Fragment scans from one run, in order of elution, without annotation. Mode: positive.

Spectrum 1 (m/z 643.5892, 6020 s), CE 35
635.857 14
628.382 17
627.365 100
624.441 9
610.567 9
609.410 10
587.763 11
585.537 13
540.873 8
537.455 9
508.978 15
443.522 9
414.358 9
374.149 12

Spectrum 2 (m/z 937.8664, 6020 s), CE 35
921.930 6
920.413 10
792.245 5
685.665 15
646.729 5
473.420 5
458.305 5
449.256 11
436.422 4
435.280 26
432.327 9
431.240 52
418.255 22
417.243 100

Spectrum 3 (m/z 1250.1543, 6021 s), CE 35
1234.020 99
1230.069 10
1203.825 9
1201.896 15
1197.513 9
1180.646 15
1090.474 8
995.623 100
981.841 44
947.858 29
808.984 12
788.775 9
743.688 16
545.068 8

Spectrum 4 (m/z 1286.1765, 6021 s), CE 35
1247.012 80
1226.866 73
913.546 100
831.066 73
749.407 73

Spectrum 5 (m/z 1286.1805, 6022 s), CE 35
1268.865 85
1266.056 66
1230.897 76
1118.741 100
1112.702 61
703.465 71
653.737 51

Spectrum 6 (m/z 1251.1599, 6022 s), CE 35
1233.917 100
1035.991 2
1014.315 2
1013.157 7
999.620 1
995.839 48
995.217 6
981.625 18
761.159 2
743.508 11
729.492 2
491.234 1

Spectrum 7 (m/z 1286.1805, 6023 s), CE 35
1268.747 15
1267.532 100
1259.433 10
1007.714 23
986.438 13
574.202 17

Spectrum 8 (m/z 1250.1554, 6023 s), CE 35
1233.911 100
1231.493 24
1203.663 22
1172.657 20
995.717 57
981.755 64
918.713 9
846.601 16
743.764 13
729.564 12
409.144 19

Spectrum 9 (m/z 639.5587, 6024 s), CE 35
623.286 12
622.526 61
621.570 100
612.725 22
611.666 28
594.716 91
408.113 33
406.997 34
390.275 41
389.282 62
387.357 10
371.384 17
283.349 13
282.304 79

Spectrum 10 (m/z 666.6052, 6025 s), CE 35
649.568 19
648.908 83
648.129 100
630.663 20
625.375 34
613.002 21
610.408 21
595.058 48
552.567 18
510.443 22
501.022 61
480.532 18
458.726 22
311.226 29

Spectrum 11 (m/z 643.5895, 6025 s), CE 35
634.065 16
626.214 11
625.508 100
607.843 24
599.544 11
562.256 11
523.484 9
470.904 9
458.353 12
452.360 12
438.515 12
409.433 14
389.139 9
372.164 10

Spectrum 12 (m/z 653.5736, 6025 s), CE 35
636.622 20
635.796 39
402.248 12
401.206 30
389.401 11
384.433 30
383.322 100
371.284 15
369.457 14
355.259 14
333.253 9
218.872 12
215.161 15
201.072 24

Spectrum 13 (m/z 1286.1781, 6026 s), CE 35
1271.212 74
1268.862 61
1250.517 81
1249.760 42
1240.647 87
1213.062 100
1128.418 74

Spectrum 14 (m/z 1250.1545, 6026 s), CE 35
1235.069 1
1233.963 100
1233.332 4
1036.005 1
1013.553 8
999.698 1
997.642 2
996.725 1
995.742 65
981.835 21
743.603 12
729.568 2
491.360 1

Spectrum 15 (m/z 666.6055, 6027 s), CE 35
649.436 26
648.391 100
647.598 28
639.176 18
635.417 12
634.377 19
629.960 25
623.622 27
620.366 22
578.629 12
500.999 14
456.295 16
324.364 20
309.080 15

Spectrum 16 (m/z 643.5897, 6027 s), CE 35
626.550 14
625.532 100
597.336 60
583.144 14
579.511 15
545.702 13
503.086 16
469.910 12
445.340 12
419.336 14
372.324 12
365.058 24
336.414 13
284.345 22

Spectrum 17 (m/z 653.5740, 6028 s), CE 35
637.578 10
636.571 19
635.774 22
406.834 14
401.279 40
389.413 20
384.361 36
383.316 100
373.222 12
355.433 20
341.423 11
219.113 10
215.012 22
201.034 28

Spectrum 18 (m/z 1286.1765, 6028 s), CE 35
1267.533 68
1239.625 100
1227.175 32
1225.570 36
1197.534 53
1196.860 53
1129.761 80
1105.771 43
1001.190 39
921.795 90
885.677 40
725.084 64
699.391 32
693.158 43

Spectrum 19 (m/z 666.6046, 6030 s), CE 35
648.714 92
647.926 100
635.248 28
632.126 14
631.020 39
625.553 37
620.324 29
615.627 17
609.330 13
603.512 30
593.016 12
525.509 16
494.339 19
384.818 20

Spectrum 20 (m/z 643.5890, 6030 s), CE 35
626.473 49
625.483 100
623.296 13
612.357 19
609.541 13
608.767 23
602.231 24
599.854 14
590.978 13
566.691 14
496.885 13
470.706 17
365.333 14
360.912 12

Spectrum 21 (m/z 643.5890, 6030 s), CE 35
627.258 31
626.445 100
609.163 27
602.876 11
601.183 10
598.822 10
595.361 13
540.217 13
523.151 17
459.492 16
445.094 12
415.279 10
366.338 16
337.162 15

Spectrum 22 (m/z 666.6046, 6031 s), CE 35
651.707 36
650.575 70
649.695 100
619.464 24
581.467 14
552.652 18
532.998 25
488.464 13
415.125 17
390.316 18
389.392 29
384.694 14
310.338 20
283.348 98

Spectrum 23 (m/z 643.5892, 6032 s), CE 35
627.498 100
626.575 59
609.397 20
608.700 20
598.901 13
595.294 26
588.284 11
585.539 19
583.084 17
577.504 22
553.137 13
401.325 12
390.841 11
371.964 11

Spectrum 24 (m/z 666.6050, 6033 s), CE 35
651.747 53
650.654 63
649.936 100
622.583 16
620.247 18
619.406 16
496.447 26
443.062 15
434.424 20
411.297 13
390.275 15
389.387 28
373.440 14
283.323 73

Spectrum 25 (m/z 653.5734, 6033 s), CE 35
645.601 16
636.772 37
635.566 46
401.268 45
389.299 17
384.365 29
383.279 100
369.355 20
355.377 24
333.276 15
313.084 13
229.135 12
215.097 26
201.052 31

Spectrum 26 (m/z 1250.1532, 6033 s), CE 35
1233.898 100
1014.588 1
1013.826 3
1013.208 4
997.753 2
995.761 59
981.773 13
759.674 1
743.590 8
729.638 2

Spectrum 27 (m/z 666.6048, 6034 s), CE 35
650.584 11
649.681 100
649.029 41
639.595 9
631.453 11
624.588 7
623.488 21
621.573 15
502.903 12
469.547 7
443.732 8
406.998 15
311.356 22
285.077 8

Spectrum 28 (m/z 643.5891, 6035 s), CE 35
627.659 79
626.625 100
613.366 22
602.371 23
600.842 24
594.733 22
584.386 52
539.386 23
499.651 21
470.112 22
459.344 44
372.424 21
355.158 76
350.725 24

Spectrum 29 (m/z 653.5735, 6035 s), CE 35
635.725 71
634.960 37
443.380 16
401.174 27
389.332 12
383.378 100
369.324 16
355.329 16
327.313 10
313.254 13
265.226 9
229.044 11
215.054 17
201.100 16

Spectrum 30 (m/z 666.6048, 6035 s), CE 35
651.276 35
650.446 72
649.560 21
625.813 28
623.311 11
622.447 12
619.323 10
605.288 13
601.432 27
543.427 14
519.172 12
463.884 12
406.999 32
283.336 100

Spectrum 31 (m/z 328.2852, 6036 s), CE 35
311.342 3
310.319 63
309.300 21
299.321 2
297.307 5
292.267 5
282.319 100
267.767 2
250.252 3
249.310 6
155.036 4
145.024 3
130.987 2
108.962 2

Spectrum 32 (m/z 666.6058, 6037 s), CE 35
649.854 31
649.111 100
625.698 6
621.084 13
605.024 5
557.627 5
526.843 6
465.308 11
441.310 11
389.299 17
326.349 7
311.374 23
309.216 6
308.194 6

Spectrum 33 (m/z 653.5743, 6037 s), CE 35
635.599 47
634.905 36
401.232 38
389.146 15
383.307 100
373.221 10
371.379 11
369.389 22
355.221 18
341.284 11
333.319 12
218.980 13
215.126 20
201.126 20

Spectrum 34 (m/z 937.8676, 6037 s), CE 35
920.975 12
919.579 10
863.277 7
818.589 7
789.817 8
685.734 9
669.165 19
614.694 11
451.435 8
449.342 10
435.289 13
431.285 48
417.210 100
359.184 8

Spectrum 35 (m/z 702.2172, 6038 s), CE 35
685.237 90
684.053 98
683.240 35
666.813 77
666.028 34
656.631 27
641.510 12
503.327 82
445.087 55
431.371 26
429.160 100
414.676 11
371.026 57
341.017 22

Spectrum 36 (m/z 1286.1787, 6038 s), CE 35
1268.546 100
1263.417 76
1254.868 40
1246.366 34
1242.701 51
1222.629 25
1136.710 31
1069.160 61
1050.628 37
828.978 60
488.336 40

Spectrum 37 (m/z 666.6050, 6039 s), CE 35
658.659 15
657.732 16
650.342 9
649.663 100
648.681 28
632.166 13
621.565 25
603.649 15
557.600 9
522.386 10
397.448 11
389.161 12
336.263 12
311.378 43

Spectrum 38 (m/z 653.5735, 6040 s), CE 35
635.552 86
634.602 30
406.823 27
401.172 44
389.302 23
383.354 100
369.233 16
355.362 15
333.294 14
233.026 13
219.131 14
215.033 18
201.043 28
191.038 13

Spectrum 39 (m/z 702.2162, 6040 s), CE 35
693.006 48
685.471 66
684.690 100
683.466 92
666.830 84
666.204 41
665.346 37
503.416 61
444.991 88
429.100 95
371.150 58
355.020 44
341.148 36
267.021 33

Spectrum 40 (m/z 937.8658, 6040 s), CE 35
920.185 11
892.025 6
685.890 10
681.301 5
669.179 7
616.555 7
578.367 4
449.216 11
447.029 4
444.432 4
435.325 6
433.339 23
431.226 48
417.185 100

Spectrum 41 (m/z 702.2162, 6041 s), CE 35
685.448 78
684.738 45
666.771 28
666.153 13
653.601 14
503.378 100
446.257 22
445.074 61
430.150 10
429.182 39
370.987 25
355.290 12
281.077 31
223.036 12

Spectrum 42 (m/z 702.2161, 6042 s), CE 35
693.076 28
685.357 45
684.557 26
683.650 100
666.918 31
666.137 29
503.318 53
445.109 51
429.187 100
370.969 38
355.000 46
341.080 35
297.143 29
281.155 32

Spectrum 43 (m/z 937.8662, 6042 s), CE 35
933.922 12
919.582 27
891.870 10
878.838 7
747.003 8
685.804 16
666.339 6
567.444 6
449.220 17
444.932 6
435.438 7
433.282 26
431.023 34
417.288 100

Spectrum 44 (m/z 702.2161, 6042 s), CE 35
685.377 78
684.295 28
667.527 19
666.680 93
657.317 11
503.351 100
444.995 94
429.035 78
371.136 49
355.199 26
296.958 14
281.113 18
222.876 11
207.031 12

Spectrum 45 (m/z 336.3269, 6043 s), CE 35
319.315 100
266.166 3
252.226 3
240.260 4
238.283 3
226.267 6
212.216 4
210.191 3
198.222 5
189.170 3
184.141 3
149.088 3
135.068 3
120.919 2

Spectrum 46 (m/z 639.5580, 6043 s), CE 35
621.625 100
620.842 35
611.536 39
593.345 5
579.689 5
497.380 5
407.197 27
389.257 66
387.217 6
383.461 6
382.331 6
371.357 15
369.156 11
283.331 11

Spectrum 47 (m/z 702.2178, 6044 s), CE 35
685.372 42
684.524 39
666.797 100
503.318 72
445.188 91
430.083 16
429.017 94
371.058 56
356.029 12
355.135 43
341.140 17
297.041 17
281.185 27
223.075 14

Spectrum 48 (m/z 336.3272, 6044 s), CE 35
319.280 100
301.314 44
254.320 4
252.155 4
240.285 5
235.223 3
226.200 4
224.263 2
221.263 2
212.262 4
198.235 3
189.221 3
184.168 3
163.090 3

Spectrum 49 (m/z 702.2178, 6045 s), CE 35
686.516 73
685.435 75
668.051 100
667.069 35
651.813 18
527.386 42
504.289 48
503.277 30
446.087 30
445.264 32
430.110 35
429.169 35
357.241 17
356.261 22

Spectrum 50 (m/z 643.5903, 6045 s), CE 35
628.445 18
627.511 100
613.213 10
609.435 29
602.683 15
599.964 21
589.510 12
585.602 10
545.370 16
502.452 13
363.096 20
349.109 17
336.335 11
335.667 19

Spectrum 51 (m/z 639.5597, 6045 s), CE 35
630.350 2
621.562 100
620.679 22
611.625 23
455.759 2
430.155 5
406.928 35
389.305 64
387.304 6
373.315 5
371.333 17
369.445 7
311.300 5
280.281 2

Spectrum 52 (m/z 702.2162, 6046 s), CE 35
686.449 31
685.525 100
668.581 35
667.636 51
504.379 46
446.163 23
445.052 39
431.135 22
430.128 33
429.283 30
372.229 43
371.219 33
354.982 25
223.227 22

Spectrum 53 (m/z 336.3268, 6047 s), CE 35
319.294 100
301.367 41
280.349 3
266.314 3
254.223 4
252.252 3
240.261 5
238.220 4
226.243 3
224.256 3
212.207 4
198.135 2
184.128 3
156.131 2

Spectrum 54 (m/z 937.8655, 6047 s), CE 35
920.422 6
685.507 8
669.032 4
642.719 5
616.247 4
459.215 3
458.337 4
449.416 7
436.325 5
435.054 27
431.195 49
418.150 10
417.132 100
415.255 5

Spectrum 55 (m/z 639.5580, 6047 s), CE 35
621.673 100
620.912 58
611.602 34
603.512 6
579.494 6
406.871 52
389.283 86
387.327 10
371.251 22
369.391 13
283.356 16
249.261 5
205.123 6
186.962 5

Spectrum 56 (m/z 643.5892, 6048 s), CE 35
628.340 23
627.565 100
609.551 21
607.637 9
601.219 8
590.635 9
555.653 11
545.514 9
524.318 13
489.114 8
462.907 12
355.087 8
348.292 9
199.189 9

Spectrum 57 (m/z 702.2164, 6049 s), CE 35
686.485 53
685.613 100
668.642 35
667.670 72
504.377 54
467.230 15
447.143 20
446.168 56
445.267 45
431.226 19
430.065 50
372.074 24
297.694 16
267.121 24

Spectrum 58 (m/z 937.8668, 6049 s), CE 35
920.849 13
895.362 10
838.450 7
681.757 5
670.283 11
669.274 8
484.696 5
448.668 7
434.830 43
433.161 12
431.966 8
431.163 43
418.297 19
417.241 100

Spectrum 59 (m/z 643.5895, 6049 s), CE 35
637.742 33
628.396 70
627.753 100
627.128 83
617.051 30
601.268 35
538.397 24
524.327 25
522.323 30
518.925 35
496.515 23
361.345 26
357.264 26
336.832 32

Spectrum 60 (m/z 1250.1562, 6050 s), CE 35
1234.847 6
1234.039 100
1231.453 16
1214.220 5
1213.601 5
1204.063 12
1072.514 7
996.884 5
995.761 56
981.815 15
970.590 4
950.226 5
919.016 6
743.766 4

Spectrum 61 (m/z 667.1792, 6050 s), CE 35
649.680 61
648.685 81
642.899 49
635.623 9
630.966 19
625.418 100
623.632 8
621.195 10
599.580 12
585.176 8
501.281 10
411.983 7
337.265 7
336.307 15

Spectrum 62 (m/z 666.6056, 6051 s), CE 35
649.546 19
648.714 100
647.840 22
622.445 20
610.260 18
607.523 15
606.692 30
518.486 13
501.337 33
464.521 19
445.231 14
433.409 18
415.501 15
305.322 14

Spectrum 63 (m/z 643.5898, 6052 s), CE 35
634.920 17
625.472 100
607.522 14
598.368 23
597.182 18
594.589 12
588.922 10
543.693 13
517.707 8
438.898 10
405.773 9
397.322 13
371.359 9
221.223 9

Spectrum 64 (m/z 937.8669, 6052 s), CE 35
920.811 5
789.430 5
686.850 6
685.416 4
680.728 5
669.272 6
571.748 5
449.255 10
435.298 9
433.385 9
432.521 9
431.158 52
418.448 19
417.243 100

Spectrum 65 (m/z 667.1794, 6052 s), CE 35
655.423 9
649.498 25
648.632 65
643.191 46
642.537 18
639.459 7
635.585 9
630.655 14
626.181 6
625.428 100
603.547 12
447.240 6
336.160 10
309.370 7

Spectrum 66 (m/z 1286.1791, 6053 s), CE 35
1270.098 73
1249.790 79
1204.596 67
1188.648 73
1092.303 86
1084.660 73
681.805 47
526.337 100

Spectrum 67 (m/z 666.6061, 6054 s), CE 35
650.231 10
649.571 7
648.835 73
647.964 100
631.470 14
620.402 12
617.360 9
612.587 10
595.184 7
521.176 14
501.217 10
418.220 10
403.331 10
336.369 7

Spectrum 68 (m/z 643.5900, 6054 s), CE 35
625.774 100
625.171 42
624.311 46
607.540 21
602.164 20
597.679 23
561.983 17
545.999 14
516.419 15
409.958 19
371.983 31
333.307 13
285.286 17
282.294 15

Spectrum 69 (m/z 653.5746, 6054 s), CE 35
646.007 11
636.609 23
635.631 27
406.930 11
401.155 29
389.416 13
384.384 24
383.352 100
369.332 11
355.438 25
333.282 12
219.107 11
215.049 18
201.057 22

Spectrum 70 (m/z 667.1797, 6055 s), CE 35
649.596 36
648.491 95
643.541 15
642.909 43
638.993 9
634.625 6
625.607 100
622.317 13
603.516 6
502.244 6
498.667 6
465.372 9
319.114 7
311.355 19

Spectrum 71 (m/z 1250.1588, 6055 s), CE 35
1234.810 1
1233.946 100
1035.746 1
1015.026 1
1013.729 8
1013.051 2
999.745 2
997.683 2
995.696 49
981.760 17
759.570 1
743.420 10
729.611 3
491.339 1

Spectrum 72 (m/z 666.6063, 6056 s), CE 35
657.115 20
649.610 27
648.471 100
647.570 55
635.160 16
620.579 16
617.526 15
608.966 13
603.644 25
596.044 13
499.896 34
464.084 13
415.020 13
311.185 23

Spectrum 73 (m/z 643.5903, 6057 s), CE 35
627.126 16
626.252 24
625.509 100
608.766 11
607.306 9
601.943 8
597.830 20
587.520 8
509.450 13
481.496 7
416.318 8
365.348 12
356.199 14
227.128 13

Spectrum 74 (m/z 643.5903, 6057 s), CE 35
627.557 82
626.607 100
625.690 25
622.340 21
621.058 13
613.700 12
609.774 13
608.801 36
552.580 16
459.396 23
410.117 16
391.182 13
373.252 13
327.247 17

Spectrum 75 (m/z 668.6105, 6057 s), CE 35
650.559 100
649.643 34
640.665 16
639.443 28
622.918 13
622.129 17
601.599 16
583.432 14
576.775 14
562.348 37
390.686 14
389.257 19
311.320 69
283.341 73

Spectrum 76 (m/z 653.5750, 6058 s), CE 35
636.620 28
635.648 18
402.253 10
401.240 31
389.353 23
384.426 26
383.282 100
369.338 15
355.348 11
333.176 9
233.042 12
229.078 11
215.084 13
201.080 23

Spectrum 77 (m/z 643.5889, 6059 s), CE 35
627.530 49
626.531 100
601.098 9
595.426 18
593.782 20
578.161 11
563.749 16
532.440 9
530.878 17
501.216 9
461.407 9
459.273 12
447.245 10
335.706 9

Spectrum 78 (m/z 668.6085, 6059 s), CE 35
651.622 53
650.675 100
649.939 68
639.604 9
623.551 23
590.476 8
573.227 13
541.025 7
507.310 15
493.419 9
430.206 14
391.385 10
311.332 83
310.272 10

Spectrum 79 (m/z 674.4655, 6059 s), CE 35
656.802 65
655.731 34
652.186 3
647.239 5
639.428 22
625.136 4
601.216 51
600.513 14
583.631 11
545.166 100
527.399 11
460.314 4
455.772 3
326.368 3

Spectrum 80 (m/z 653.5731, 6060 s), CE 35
646.024 12
636.650 11
635.859 25
401.243 38
389.334 16
384.328 36
383.281 100
369.279 18
355.376 22
341.257 13
333.311 20
219.052 12
215.000 21
201.037 21

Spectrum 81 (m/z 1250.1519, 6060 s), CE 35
1235.061 1
1233.923 100
1035.738 1
1014.452 1
1013.436 6
997.838 2
995.703 56
981.803 18
743.496 14
729.657 2

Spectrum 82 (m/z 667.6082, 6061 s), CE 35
649.579 100
648.683 63
630.997 10
625.633 23
611.098 21
607.202 12
599.638 9
570.389 8
537.608 9
517.449 16
499.015 16
459.261 12
429.206 21
389.360 15

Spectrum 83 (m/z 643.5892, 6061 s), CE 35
635.597 17
629.648 36
627.542 100
626.395 57
625.141 17
609.132 24
601.453 20
598.372 30
447.472 24
439.984 15
366.297 20
357.140 19
327.398 30
313.182 24

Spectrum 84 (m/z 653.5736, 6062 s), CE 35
635.664 35
634.873 17
407.054 11
401.426 32
400.783 8
389.295 22
383.366 100
369.338 15
355.307 15
219.058 8
215.094 19
205.063 10
201.061 27
187.016 11

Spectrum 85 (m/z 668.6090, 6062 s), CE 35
651.504 19
650.753 52
649.856 43
632.775 14
625.579 14
623.746 16
605.508 16
586.985 12
559.064 11
510.465 11
406.935 13
313.057 11
311.351 100
283.257 56

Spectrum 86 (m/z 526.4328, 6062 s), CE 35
509.143 43
508.418 9
495.401 2
483.360 1
327.234 100
309.036 1
177.179 2

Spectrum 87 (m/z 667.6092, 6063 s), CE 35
659.072 12
650.367 18
649.562 100
648.638 34
639.670 14
618.410 12
603.305 21
579.489 12
561.875 14
502.022 21
465.331 18
429.072 39
417.477 16
389.304 20

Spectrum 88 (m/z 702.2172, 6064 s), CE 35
692.906 8
684.736 12
683.532 48
666.934 42
666.270 15
503.044 6
445.074 76
429.104 100
371.073 38
355.156 15
341.116 17
297.043 7
281.128 17
266.963 12

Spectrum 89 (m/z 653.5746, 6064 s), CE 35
635.701 36
634.931 29
401.359 29
389.341 17
383.356 100
369.340 17
355.324 19
341.253 10
333.392 11
313.220 7
219.004 10
215.111 15
205.001 8
201.052 31

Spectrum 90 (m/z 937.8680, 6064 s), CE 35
919.896 13
918.758 7
775.039 4
724.728 4
669.401 6
646.973 4
530.885 4
469.450 4
449.147 9
435.172 23
431.123 48
429.360 4
427.088 4
417.240 100

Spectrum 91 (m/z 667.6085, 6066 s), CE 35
649.723 100
648.976 80
631.420 8
625.256 18
621.564 57
618.910 11
607.502 22
597.409 8
501.446 8
447.253 11
429.075 43
391.016 11
313.081 8
311.380 41

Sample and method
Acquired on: LTQ-FT (Thermo Fisher Scientific)
Sample: blank injection
Study: LC-MS analysis of parsley
Repository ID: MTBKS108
